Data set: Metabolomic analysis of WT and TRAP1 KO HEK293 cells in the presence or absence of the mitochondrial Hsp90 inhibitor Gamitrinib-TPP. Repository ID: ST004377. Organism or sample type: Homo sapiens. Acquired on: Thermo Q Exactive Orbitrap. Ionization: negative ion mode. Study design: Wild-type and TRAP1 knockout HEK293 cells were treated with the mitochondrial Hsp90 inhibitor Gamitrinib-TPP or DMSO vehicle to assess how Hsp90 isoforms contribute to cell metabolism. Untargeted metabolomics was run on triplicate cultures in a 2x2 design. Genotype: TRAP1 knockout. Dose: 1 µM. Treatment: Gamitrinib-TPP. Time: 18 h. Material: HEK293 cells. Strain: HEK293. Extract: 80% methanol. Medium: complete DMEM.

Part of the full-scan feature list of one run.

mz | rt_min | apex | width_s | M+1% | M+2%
360.029 | 12.21 | 1.4e5 | 8 | - | -
265.083 | 12.21 | 5.6e4 | 15 | - | -
141.011 | 12.21 | 4.5e4 | 39 | - | -
237.055 | 12.21 | 4.4e4 | 14 | - | -
442.032 | 12.21 | 3.6e4 | 6 | - | -
122.033 | 12.21 | 3.2e4 | 44 | - | -
231.999 | 12.23 | 1.3e5 | 9 | - | -
253.982 | 12.23 | 8.4e4 | 9 | - | -
233.996 | 12.23 | 4.7e4 | 5 | - | -
329.061 | 12.23 | 3.6e4 | 9 | - | -
140.047 | 12.23 | 3.0e4 | 38 | - | -
159.041 | 12.23 | 2.8e4 | 26 | - | -
376.002 | 12.23 | 2.8e4 | 6 | - | -
196.023 | 12.26 | 2.2e5 | 11 | - | -
173.980 | 12.26 | 2.1e5 | 9 | - | -
135.045 | 12.26 | 1.2e5 | 18 | - | -
294.000 | 12.26 | 9.7e4 | 10 | - | -
393.053 | 12.26 | 8.4e4 | 8 | - | -
415.035 | 12.26 | 6.7e4 | 6 | - | -
368.037 | 12.26 | 6.0e4 | 6 | - | -
155.009 | 12.26 | 3.6e4 | 173 | - | -
151.026 | 12.26 | 3.2e4 | 28 | - | -
196.073 | 12.26 | 2.8e4 | 12 | - | -
108.020 | 12.26 | 2.8e4 | 16 | - | -
390.018 | 12.26 | 2.5e4 | 5 | - | -
174.100 | 12.28 | 2.1e5 | 17 | - | -
174.055 | 12.28 | 1.4e5 | 16 | - | -
207.044 | 12.28 | 1.1e5 | 18 | - | -
348.006 | 12.28 | 8.5e4 | 20 | - | -
325.045 | 12.28 | 4.7e4 | 6 | - | -
253.050 | 12.30 | 1.6e5 | 16 | - | -
156.005 | 12.30 | 1.2e5 | 487 | - | -
418.090 | 12.30 | 6.8e4 | 8 | - | -
315.981 | 12.30 | 5.1e4 | 13 | - | -
451.022 | 12.30 | 4.7e4 | 6 | - | -
185.118 | 12.30 | 3.9e4 | 14 | - | -
185.057 | 12.30 | 3.4e4 | 30 | - | -
169.051 | 12.30 | 2.8e4 | 14 | - | -
101.061 | 12.32 | 1.2e5 | 116 | - | -
140.012 | 12.32 | 9.3e4 | 26 | - | -
429.040 | 12.32 | 7.1e4 | 7 | - | -
273.966 | 12.32 | 4.9e4 | 7 | - | -
169.062 | 12.32 | 4.5e4 | 32 | - | -
260.023 | 12.32 | 4.2e4 | 20 | - | -
155.021 | 12.32 | 3.4e4 | 6 | - | -
183.103 | 12.32 | 3.2e4 | 34 | - | -
582.109 | 12.32 | 3.0e4 | 5 | - | -
506.156 | 12.32 | 2.9e4 | 11 | - | -
349.089 | 12.34 | 3.2e5 | 10 | 14 | -
243.042 | 12.34 | 2.3e5 | 20 | - | -
407.059 | 12.34 | 2.2e5 | 10 | - | -
221.025 | 12.34 | 1.7e5 | 81 | - | -
618.100 | 12.34 | 8.9e4 | 9 | - | -
197.097 | 12.34 | 5.4e4 | 148 | - | -
640.082 | 12.34 | 5.1e4 | 9 | - | -
128.933 | 12.34 | 4.7e4 | 20 | - | -
396.016 | 12.34 | 3.5e4 | 7 | - | -
84.009 | 12.34 | 3.5e4 | 19 | - | -
80.975 | 12.34 | 3.3e4 | 28 | - | -
385.077 | 12.36 | 2.3e5 | 11 | 7 | -
117.056 | 12.36 | 2.2e5 | 405 | - | -
346.054 | 12.36 | 1.6e5 | 14 | - | -
131.054 | 12.36 | 1.6e5 | 19 | - | -
382.042 | 12.36 | 6.1e4 | 11 | - | -
120.020 | 12.36 | 5.2e4 | 47 | - | -
190.015 | 12.36 | 4.3e4 | 35 | - | -
521.023 | 12.36 | 3.8e4 | 7 | - | -
210.017 | 12.38 | 1.6e5 | 12 | - | -
179.014 | 12.38 | 1.3e5 | 72 | - | -
454.078 | 12.38 | 1.2e5 | 16 | - | -
199.170 | 12.38 | 8.9e4 | 101 | - | -
135.031 | 12.38 | 6.5e4 | 26 | - | -
116.026 | 12.38 | 6.3e4 | 75 | - | -
476.060 | 12.38 | 4.8e4 | 16 | - | -
517.112 | 12.38 | 4.7e4 | 17 | - | -
164.036 | 12.38 | 3.5e4 | 26 | - | -
665.120 | 12.40 | 7.6e4 | 10 | - | -
134.028 | 12.40 | 6.0e4 | 11 | - | -
313.044 | 12.40 | 5.5e4 | 13 | - | -
119.025 | 12.40 | 5.3e4 | 55 | - | -
136.015 | 12.40 | 5.0e4 | 24 | - | -
459.021 | 12.40 | 4.9e4 | 16 | - | -
267.987 | 12.40 | 3.6e4 | 15 | - | -
271.024 | 12.40 | 3.2e4 | 10 | - | -
292.019 | 12.40 | 3.2e4 | 9 | - | -
134.025 | 12.40 | 2.6e4 | 14 | - | -
289.995 | 12.42 | 2.2e5 | 10 | - | -
865.137 | 12.42 | 1.8e5 | 10 | 27 | -
676.073 | 12.42 | 1.1e5 | 15 | 12 | -
323.029 | 12.42 | 9.2e4 | 15 | - | -
887.119 | 12.42 | 8.7e4 | 10 | - | -
679.174 | 12.42 | 7.0e4 | 11 | - | -
256.992 | 12.42 | 6.0e4 | 54 | - | -
193.015 | 12.42 | 5.3e4 | 9 | - | -
643.137 | 12.42 | 4.6e4 | 6 | - | -
687.103 | 12.42 | 3.5e4 | 10 | - | -
909.099 | 12.42 | 3.5e4 | 10 | - | -
159.103 | 12.42 | 3.3e4 | 30 | - | -
70.030 | 12.42 | 2.9e4 | 10 | - | -
843.154 | 12.44 | 1.8e5 | 10 | 23 | -
122.025 | 12.44 | 1.1e5 | 35 | - | -
154.015 | 12.44 | 8.5e4 | 39 | - | -
481.031 | 12.44 | 6.7e4 | 9 | - | -
501.031 | 12.44 | 5.8e4 | 9 | - | -
142.026 | 12.44 | 5.0e4 | 54 | - | -
403.054 | 12.44 | 5.0e4 | 9 | - | -
222.059 | 12.44 | 3.9e4 | 16 | - | -
448.113 | 12.44 | 3.6e4 | 10 | - | -
174.064 | 12.44 | 3.5e4 | 6 | - | -
670.062 | 12.44 | 3.4e4 | 9 | - | -
201.017 | 12.44 | 3.3e4 | 9 | - | -
152.047 | 12.44 | 2.9e4 | 17 | - | -
129.970 | 12.44 | 2.7e4 | 12 | - | -
311.977 | 12.46 | 5.9e4 | 15 | - | -
291.084 | 12.46 | 4.1e4 | 7 | - | -
168.030 | 12.46 | 4.0e4 | 30 | - | -
233.979 | 12.46 | 2.3e4 | 14 | - | -
247.984 | 12.48 | 1.1e5 | 16 | - | -
335.157 | 12.48 | 8.3e4 | 16 | - | -
499.042 | 12.48 | 7.0e4 | 12 | - | -
637.064 | 12.48 | 6.7e4 | 12 | - | -
314.003 | 12.48 | 4.2e4 | 9 | - | -
220.887 | 12.48 | 2.8e4 | 24 | - | -
307.997 | 12.48 | 2.7e4 | 9 | - | -
118.030 | 12.48 | 2.6e4 | 12 | - | -
119.039 | 12.48 | 2.6e4 | 12 | - | -
143.071 | 12.50 | 2.0e5 | 499 | - | -
391.058 | 12.50 | 1.1e5 | 10 | - | -
465.028 | 12.50 | 1.1e5 | 17 | - | -
233.014 | 12.50 | 7.4e4 | 17 | - | -
185.155 | 12.50 | 3.3e4 | 27 | - | -
201.052 | 12.50 | 3.0e4 | 9 | - | -
325.034 | 12.50 | 2.8e4 | 10 | - | -
692.046 | 12.50 | 2.6e4 | 7 | - | -
314.014 | 12.52 | 1.9e5 | 21 | - | -
380.027 | 12.52 | 1.6e5 | 11 | - | -
260.089 | 12.52 | 1.5e5 | 11 | - | -
839.110 | 12.52 | 1.2e5 | 10 | - | -
112.052 | 12.52 | 1.1e5 | 47 | - | -
261.109 | 12.52 | 8.1e4 | 11 | - | -
504.000 | 12.52 | 6.6e4 | 11 | - | -
198.958 | 12.52 | 5.8e4 | 11 | - | -
337.001 | 12.52 | 5.4e4 | 14 | - | -
351.016 | 12.52 | 5.3e4 | 9 | - | -
487.010 | 12.52 | 4.9e4 | 15 | - | -
156.013 | 12.52 | 3.4e4 | 20 | - | -
638.133 | 12.52 | 3.3e4 | 6 | - | -
476.075 | 12.52 | 3.3e4 | 6 | - | -
312.823 | 12.52 | 3.2e4 | 18 | - | -
184.002 | 12.52 | 3.0e4 | 11 | - | -
326.961 | 12.52 | 3.0e4 | 7 | - | -
219.176 | 12.52 | 2.5e4 | 10 | - | -
233.078 | 12.54 | 1.3e5 | 9 | - | -
383.994 | 12.54 | 9.9e4 | 7 | - | -
365.983 | 12.54 | 8.8e4 | 9 | - | -
239.035 | 12.54 | 7.7e4 | 12 | - | -
817.124 | 12.54 | 7.2e4 | 11 | - | -
171.103 | 12.54 | 7.1e4 | 66 | - | -
248.984 | 12.54 | 6.3e4 | 14 | - | -
172.062 | 12.54 | 4.2e4 | 65 | - | -
165.031 | 12.54 | 4.2e4 | 38 | - | -
269.995 | 12.54 | 3.7e4 | 6 | - | -
265.148 | 12.54 | 3.7e4 | 18 | - | -
102.031 | 12.54 | 3.2e4 | 13 | - | -
606.142 | 12.54 | 3.1e4 | 9 | - | -
659.046 | 12.54 | 2.8e4 | 7 | - | -
207.051 | 12.54 | 2.8e4 | 11 | - | -
342.956 | 12.56 | 3.0e5 | 7 | - | -
194.906 | 12.56 | 2.6e5 | 12 | - | -
420.934 | 12.56 | 1.9e5 | 7 | - | -
208.935 | 12.56 | 1.7e5 | 7 | - | -
402.923 | 12.56 | 1.6e5 | 7 | - | -
95.976 | 12.56 | 1.5e5 | 45 | - | -
194.013 | 12.56 | 1.5e5 | 11 | - | -
269.941 | 12.56 | 1.2e5 | 7 | - | -
325.945 | 12.56 | 1.0e5 | 9 | - | -
307.151 | 12.56 | 1.0e5 | 17 | - | -
159.030 | 12.56 | 7.8e4 | 12 | - | -
247.967 | 12.56 | 7.8e4 | 6 | - | -
272.883 | 12.56 | 7.5e4 | 7 | - | -
210.932 | 12.56 | 7.5e4 | 7 | - | -
311.169 | 12.56 | 7.1e4 | 21 | - | -
861.093 | 12.56 | 6.9e4 | 7 | - | -
326.943 | 12.56 | 6.2e4 | 6 | - | -
294.083 | 12.56 | 6.1e4 | 12 | - | -
124.991 | 12.56 | 6.1e4 | 46 | - | -
336.899 | 12.56 | 5.8e4 | 6 | - | -
189.040 | 12.56 | 5.5e4 | 17 | - | -
398.956 | 12.56 | 5.5e4 | 6 | - | -
195.906 | 12.56 | 4.7e4 | 10 | - | -
202.036 | 12.56 | 4.6e4 | 13 | - | -
186.041 | 12.56 | 4.3e4 | 24 | - | -
498.911 | 12.56 | 4.0e4 | 5 | - | -
187.025 | 12.56 | 3.5e4 | 22 | - | -
461.972 | 12.56 | 2.9e4 | 6 | - | -
119.031 | 12.56 | 2.9e4 | 11 | - | -
141.013 | 12.56 | 2.5e4 | 11 | - | -
338.989 | 12.58 | 2.1e5 | 10 | - | -
246.073 | 12.58 | 1.1e5 | 15 | - | -
219.062 | 12.58 | 9.3e4 | 9 | - | -
351.969 | 12.58 | 8.9e4 | 20 | - | -
193.035 | 12.58 | 6.5e4 | 15 | - | -
325.184 | 12.58 | 5.7e4 | 14 | - | -
448.005 | 12.58 | 5.1e4 | 10 | - | -
204.051 | 12.58 | 4.8e4 | 12 | - | -
710.061 | 12.58 | 4.7e4 | 6 | - | -
264.979 | 12.58 | 4.2e4 | 7 | - | -
196.002 | 12.58 | 3.7e4 | 9 | - | -
180.030 | 12.58 | 2.4e4 | 18 | - | -
112.040 | 12.61 | 3.2e5 | 54 | - | -
306.989 | 12.61 | 3.1e5 | 6 | - | -
329.988 | 12.61 | 2.1e5 | 6 | - | -
348.912 | 12.61 | 1.7e5 | 5 | - | -
231.028 | 12.61 | 1.3e5 | 11 | - | -
135.045 | 12.61 | 1.3e5 | 17 | - | -
684.061 | 12.61 | 1.1e5 | 7 | - | -
253.924 | 12.61 | 1.1e5 | 5 | - | -
270.968 | 12.61 | 1.1e5 | 6 | - | -
367.972 | 12.61 | 9.5e4 | 5 | - | -
260.976 | 12.61 | 9.4e4 | 6 | - | -
166.015 | 12.61 | 8.7e4 | 14 | - | -
151.521 | 12.61 | 4.4e4 | 8 | - | -
519.041 | 12.61 | 4.4e4 | 12 | - | -
428.027 | 12.61 | 4.2e4 | 11 | - | -
339.200 | 12.61 | 3.1e4 | 14 | - | -
167.046 | 12.61 | 3.1e4 | 42 | - | -
360.016 | 12.61 | 3.1e4 | 5 | - | -
297.153 | 12.61 | 3.0e4 | 8 | - | -
485.102 | 12.61 | 2.7e4 | 15 | - | -
319.037 | 12.63 | 2.9e5 | 8 | - | -
481.090 | 12.63 | 1.3e5 | 10 | - | -
726.043 | 12.63 | 1.2e5 | 5 | - | -
272.924 | 12.63 | 1.2e5 | 5 | - | -
399.010 | 12.63 | 9.4e4 | 6 | - | -
298.932 | 12.63 | 7.8e4 | 6 | - | -
427.964 | 12.63 | 7.5e4 | 6 | - | -
154.995 | 12.63 | 3.1e4 | 24 | - | -
405.982 | 12.65 | 2.0e5 | 8 | - | -
255.913 | 12.65 | 1.4e5 | 5 | - | -
296.870 | 12.65 | 1.0e5 | 5 | - | -
224.024 | 12.65 | 9.7e4 | 13 | - | -
256.910 | 12.65 | 9.1e4 | 4 | - | -
704.060 | 12.65 | 9.0e4 | 8 | - | -
406.901 | 12.65 | 8.0e4 | 6 | - | -
454.839 | 12.65 | 7.9e4 | 5 | - | -
272.018 | 12.65 | 7.5e4 | 6 | - | -
252.018 | 12.65 | 5.1e4 | 14 | - | -
261.029 | 12.65 | 5.1e4 | 15 | - | -
378.887 | 12.65 | 3.2e4 | 8 | - | -
265.974 | 12.65 | 3.0e4 | 8 | - | -
364.945 | 12.67 | 2.4e5 | 6 | - | -
99.020 | 12.67 | 2.3e5 | 395 | - | -
352.890 | 12.67 | 2.2e5 | 5 | - | -
241.060 | 12.67 | 8.7e4 | 16 | - | -
523.999 | 12.67 | 8.2e4 | 9 | - | -
503.960 | 12.67 | 7.4e4 | 5 | - | -
230.015 | 12.67 | 6.6e4 | 13 | - | -
155.035 | 12.67 | 3.4e4 | 11 | - | -
155.010 | 12.67 | 3.1e4 | 35 | - | -
402.995 | 12.69 | 1.9e5 | 8 | - | -
424.966 | 12.69 | 1.0e5 | 11 | - | -
154.975 | 12.69 | 8.8e4 | 10 | - | -
96.964 | 12.69 | 7.9e4 | 15 | - | -
176.951 | 12.69 | 7.7e4 | 13 | - | -
173.009 | 12.69 | 5.4e4 | 14 | - | -
184.986 | 12.69 | 5.0e4 | 14 | - | -
162.956 | 12.69 | 4.4e4 | 8 | - | -
94.972 | 12.71 | 1.5e5 | 441 | - | -
236.957 | 12.71 | 5.7e4 | 9 | - | -
138.980 | 12.71 | 5.7e4 | 17 | - | -
194.923 | 12.71 | 3.9e4 | 13 | - | -
180.977 | 12.71 | 3.8e4 | 9 | - | -
122.966 | 12.71 | 3.8e4 | 12 | - | -
73.030 | 12.73 | 2.7e5 | 71 | - | -
176.943 | 12.73 | 1.6e5 | 23 | - | -
96.995 | 12.73 | 1.6e5 | 10 | - | -
287.995 | 12.73 | 1.5e5 | 20 | - | -
194.932 | 12.73 | 1.4e5 | 19 | - | -
232.902 | 12.73 | 1.2e5 | 37 | - | -
195.020 | 12.73 | 1.2e5 | 10 | - | -
151.051 | 12.73 | 4.9e4 | 43 | - | -
177.000 | 12.73 | 4.5e4 | 8 | - | -
96.959 | 12.73 | 4.4e4 | 17 | - | -
611.805 | 12.73 | 4.3e4 | 23 | - | -
190.018 | 12.75 | 2.3e5 | 25 | - | -
99.009 | 12.75 | 1.5e5 | 268 | - | -
652.762 | 12.75 | 1.1e5 | 24 | - | -
197.895 | 12.75 | 8.0e4 | 40 | - | -
245.007 | 12.75 | 7.6e4 | 14 | - | -
214.996 | 12.75 | 6.3e4 | 13 | - | -
409.146 | 12.75 | 5.7e4 | 18 | - | -
164.957 | 12.75 | 5.3e4 | 36 | - | -
189.052 | 12.78 | 1.9e5 | 18 | - | -
608.839 | 12.78 | 1.7e5 | 30 | - | -
514.825 | 12.78 | 1.2e5 | 22 | - | -
124.004 | 12.78 | 1.1e5 | 395 | - | -
496.863 | 12.78 | 1.0e5 | 14 | - | -
706.822 | 12.78 | 9.6e4 | 23 | - | -
392.905 | 12.78 | 8.8e4 | 19 | - | -
139.980 | 12.78 | 7.0e4 | 21 | - | -
612.807 | 12.78 | 6.3e4 | 9 | - | -
782.820 | 12.78 | 5.4e4 | 10 | - | -
73.233 | 12.78 | 5.0e4 | 23 | - | -
209.013 | 12.78 | 5.0e4 | 15 | - | -
142.975 | 12.78 | 4.7e4 | 18 | - | -
806.767 | 12.78 | 4.6e4 | 6 | - | -
79.966 | 12.78 | 4.1e4 | 8 | - | -
397.890 | 12.78 | 3.5e4 | 13 | - | -
192.023 | 12.78 | 3.4e4 | 12 | - | -
276.937 | 12.78 | 3.3e4 | 15 | - | -
586.857 | 12.80 | 2.1e5 | 14 | - | -
398.886 | 12.80 | 1.5e5 | 14 | - | -
330.880 | 12.80 | 1.2e5 | 49 | - | -
684.840 | 12.80 | 7.5e4 | 15 | - | -
134.036 | 12.80 | 7.4e4 | 47 | - | -
732.731 | 12.80 | 6.6e4 | 10 | - | -
526.833 | 12.80 | 5.6e4 | 35 | - | -
220.943 | 12.80 | 4.8e4 | 9 | - | -
316.869 | 12.80 | 3.7e4 | 22 | - | -
140.977 | 12.82 | 3.0e5 | 27 | - | -
176.930 | 12.82 | 1.8e5 | 19 | - | -
404.053 | 12.82 | 7.5e4 | 17 | - | -
292.902 | 12.82 | 5.4e4 | 15 | - | -
804.803 | 12.82 | 4.6e4 | 12 | - | -
195.950 | 12.84 | 2.1e5 | 23 | - | -
513.823 | 12.84 | 1.4e5 | 23 | - | -
260.026 | 12.84 | 9.7e4 | 19 | - | -
238.981 | 12.84 | 4.8e4 | 28 | - | -
308.058 | 12.84 | 4.3e4 | 44 | - | -
136.948 | 12.84 | 3.1e4 | 36 | - | -
293.053 | 12.84 | 2.5e4 | 6 | - | -
194.959 | 12.86 | 1.8e5 | 22 | - | -
428.857 | 12.86 | 1.2e5 | 40 | - | -
195.016 | 12.86 | 1.1e5 | 10 | - | -
170.997 | 12.86 | 9.8e4 | 142 | - | -
538.819 | 12.86 | 6.0e4 | 22 | - | -
194.967 | 12.86 | 5.9e4 | 10 | - | -
292.946 | 12.86 | 4.4e4 | 8 | - | -
187.002 | 12.86 | 4.2e4 | 10 | - | -
176.997 | 12.86 | 3.8e4 | 13 | - | -
828.748 | 12.86 | 3.7e4 | 26 | - | -
300.909 | 12.86 | 3.4e4 | 13 | - | -
122.025 | 12.88 | 1.2e5 | 372 | - | -
750.745 | 12.88 | 4.2e4 | 18 | - | -
149.024 | 12.88 | 4.0e4 | 275 | - | -
80.963 | 12.88 | 3.7e4 | 13 | - | -
102.031 | 12.88 | 3.5e4 | 12 | - | -
708.786 | 12.88 | 2.8e4 | 17 | - | -
182.046 | 12.88 | 2.6e4 | 15 | - | -
454.977 | 12.90 | 1.1e5 | 17 | - | -
164.035 | 12.90 | 4.1e4 | 12 | - | -
169.051 | 12.90 | 2.7e4 | 36 | - | -
135.045 | 12.93 | 1.4e5 | 17 | - | -
139.938 | 12.93 | 4.9e4 | 37 | - | -
78.957 | 12.93 | 4.6e4 | 15 | - | -
162.956 | 12.93 | 4.0e4 | 12 | - | -
175.025 | 12.93 | 4.0e4 | 13 | - | -
163.040 | 12.93 | 3.9e4 | 82 | - | -
423.161 | 12.93 | 3.9e4 | 26 | - | -
139.999 | 12.93 | 3.7e4 | 18 | - | -
101.061 | 12.95 | 1.0e5 | 371 | - | -
131.071 | 12.95 | 8.4e4 | 442 | - | -
160.025 | 12.95 | 7.4e4 | 14 | - | -
289.115 | 12.95 | 5.5e4 | 12 | - | -
145.087 | 12.95 | 4.3e4 | 18 | - | -
126.905 | 12.95 | 4.1e4 | 48 | - | -
140.994 | 12.95 | 3.6e4 | 50 | - | -
96.979 | 12.95 | 3.5e4 | 26 | - | -
155.021 | 12.95 | 3.0e4 | 15 | - | -
730.768 | 12.97 | 6.3e4 | 31 | - | -
179.035 | 12.97 | 5.3e4 | 39 | - | -
121.039 | 12.97 | 4.5e4 | 346 | - | -
115.007 | 12.97 | 3.7e4 | 12 | - | -
161.036 | 12.97 | 3.1e4 | 12 | - | -
96.983 | 12.97 | 2.9e4 | 19 | - | -
220.938 | 12.97 | 2.8e4 | 14 | - | -
143.010 | 12.97 | 2.8e4 | 8 | - | -
162.031 | 12.97 | 2.8e4 | 14 | - | -
218.933 | 12.97 | 2.3e4 | 9 | - | -
96.961 | 12.99 | 6.6e4 | 23 | - | -
197.012 | 12.99 | 5.3e4 | 21 | - | -
554.781 | 12.99 | 4.4e4 | 18 | - | -
96.981 | 12.99 | 4.2e4 | 24 | - | -
274.913 | 12.99 | 4.0e4 | 17 | - | -
179.976 | 12.99 | 3.7e4 | 35 | - | -
437.177 | 12.99 | 3.7e4 | 13 | - | -
156.925 | 12.99 | 3.6e4 | 35 | - | -
129.970 | 12.99 | 3.4e4 | 32 | - | -
149.061 | 12.99 | 3.2e4 | 37 | - | -
144.981 | 12.99 | 3.2e4 | 62 | - | -
630.824 | 13.01 | 1.0e5 | 34 | - | -
436.828 | 13.01 | 8.2e4 | 44 | - | -
316.910 | 13.01 | 3.6e4 | 35 | - | -
205.072 | 13.01 | 3.2e4 | 21 | - | -
193.953 | 13.03 | 2.2e5 | 36 | - | -
96.945 | 13.03 | 8.8e4 | 5 | - | -
142.026 | 13.03 | 5.8e4 | 169 | - | -
140.047 | 13.03 | 3.5e4 | 16 | - | -
681.778 | 13.03 | 2.8e4 | 23 | - | -
205.035 | 13.03 | 2.8e4 | 12 | - | -
